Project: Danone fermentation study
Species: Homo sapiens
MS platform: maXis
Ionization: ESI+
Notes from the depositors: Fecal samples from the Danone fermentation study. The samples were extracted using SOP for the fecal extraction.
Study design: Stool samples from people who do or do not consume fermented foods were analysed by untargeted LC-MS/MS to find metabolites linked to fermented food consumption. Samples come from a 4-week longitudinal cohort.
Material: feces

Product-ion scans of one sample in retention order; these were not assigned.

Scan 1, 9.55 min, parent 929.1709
m/z:
87.0453, 117.0912, 226.9501, 329.1942, 331.2081, 389.2554, 446.2934, 447.2942, 505.3359, 563.3784, 621.4208, 679.4556, 680.4562, 737.5057, 795.5424, 902.0995, 912.6303, 929.1757
Rel. Int.:
17, 27, 24, 16, 25, 19, 15, 16, 27, 28, 34, 38, 15, 34, 43, 15, 19, 100

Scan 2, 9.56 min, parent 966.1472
m/z:
90.9753, 226.9507, 284.8177, 337.1084, 362.9296, 420.8805, 626.8494, 930.6391, 931.5117, 931.6423, 932.1576, 932.6466, 933.1560, 933.6503, 944.1595, 961.6772, 964.6274, 966.1439
Rel. Int.:
4, 17, 3, 4, 7, 4, 3, 3, 3, 100, 100, 52, 29, 10, 5, 4, 4, 7

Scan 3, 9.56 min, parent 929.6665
m/z:
226.9478, 233.1766, 447.2976, 505.3402, 563.3815, 621.4276, 624.8498, 679.4632, 680.4714, 737.4980, 738.5138, 795.5472, 796.5683, 853.5875, 901.6088, 920.6648, 928.1456, 929.6698
Rel. Int.:
27, 10, 23, 13, 14, 19, 12, 11, 9, 18, 10, 15, 13, 9, 15, 9, 10, 100

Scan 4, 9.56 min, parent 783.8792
m/z:
226.9533, 362.9373, 389.2614, 430.9179, 447.8924, 695.0908, 764.1857, 764.5249, 764.8724, 765.0500, 765.1915, 777.3063, 780.5035, 781.2230, 781.5506, 781.8702, 782.2004, 783.8741
Rel. Int.:
5, 3, 3, 4, 3, 3, 8, 10, 6, 3, 6, 3, 4, 3, 4, 3, 3, 100

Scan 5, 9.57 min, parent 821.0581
m/z:
158.9631, 195.0987, 216.9205, 226.9523, 267.1803, 430.9195, 515.8889, 545.9188, 575.3218, 764.2091, 764.5266, 764.8605, 785.5100, 786.0228, 797.5525, 818.0635, 818.5807, 821.0619
Rel. Int.:
16, 5, 7, 18, 5, 9, 5, 5, 5, 9, 12, 12, 8, 5, 21, 9, 8, 100

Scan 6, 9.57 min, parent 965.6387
m/z:
216.9179, 226.9529, 337.1009, 430.9103, 563.3716, 930.6230, 931.1529, 931.5227, 931.6465, 932.0394, 932.1505, 932.6505, 933.1600, 933.6644, 934.1379, 961.1382, 961.6796, 965.6370
Rel. Int.:
4, 16, 7, 3, 3, 5, 5, 4, 100, 3, 84, 50, 29, 13, 3, 3, 5, 4

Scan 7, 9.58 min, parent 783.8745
m/z:
226.9505, 273.1849, 362.9206, 447.8982, 496.3396, 755.2786, 762.5068, 764.1915, 764.5295, 764.8735, 765.2034, 780.5552, 781.2120, 781.5267, 781.8688, 782.2057, 782.2823, 783.8701
Rel. Int.:
11, 4, 4, 3, 3, 3, 3, 10, 9, 3, 3, 4, 5, 3, 3, 8, 3, 100

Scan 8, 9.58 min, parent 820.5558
m/z:
158.9652, 226.9539, 243.9418, 488.9044, 498.9026, 762.5648, 764.1591, 764.1899, 764.8663, 785.5206, 786.5324, 798.0563, 798.5485, 816.5595, 817.5563, 818.0806, 818.5947, 820.5558
Rel. Int.:
7, 18, 4, 4, 4, 4, 4, 5, 5, 9, 5, 8, 9, 4, 4, 8, 5, 100

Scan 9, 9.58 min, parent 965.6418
m/z:
158.9659, 184.8914, 226.9512, 337.1022, 430.9184, 488.7750, 566.8879, 930.6100, 931.1133, 931.5267, 931.6494, 932.1470, 932.6522, 933.1526, 933.6553, 961.1716, 962.1840, 965.6458
Rel. Int.:
5, 4, 12, 8, 4, 4, 4, 7, 9, 6, 96, 100, 71, 26, 12, 4, 5, 9

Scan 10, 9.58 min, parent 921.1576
m/z:
115.0741, 117.0893, 175.1322, 226.9539, 244.1676, 302.2085, 447.2833, 505.3412, 563.3722, 621.4189, 679.4630, 737.5045, 853.5921, 911.6227, 916.6198, 917.1284, 917.6287, 918.1339
Rel. Int.:
17, 30, 20, 39, 30, 18, 18, 26, 36, 36, 17, 28, 27, 17, 53, 100, 96, 29

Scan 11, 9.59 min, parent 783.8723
m/z:
99.0803, 203.1299, 226.9523, 267.1764, 447.2997, 526.3608, 763.8454, 764.1832, 764.5319, 764.8652, 765.1933, 780.5298, 781.2064, 781.5309, 781.8883, 782.2178, 782.2863, 783.8730
Rel. Int.:
3, 4, 5, 3, 4, 3, 2, 8, 11, 4, 7, 3, 4, 4, 10, 4, 3, 100

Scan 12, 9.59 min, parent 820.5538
m/z:
158.9614, 216.9258, 226.9511, 430.9122, 566.8613, 679.2968, 764.8613, 765.1922, 769.5400, 786.0132, 786.5521, 798.0458, 798.5424, 799.5392, 816.5361, 818.0583, 818.5665, 820.5563
Rel. Int.:
4, 3, 13, 5, 3, 3, 9, 3, 4, 4, 3, 6, 3, 3, 5, 6, 4, 100
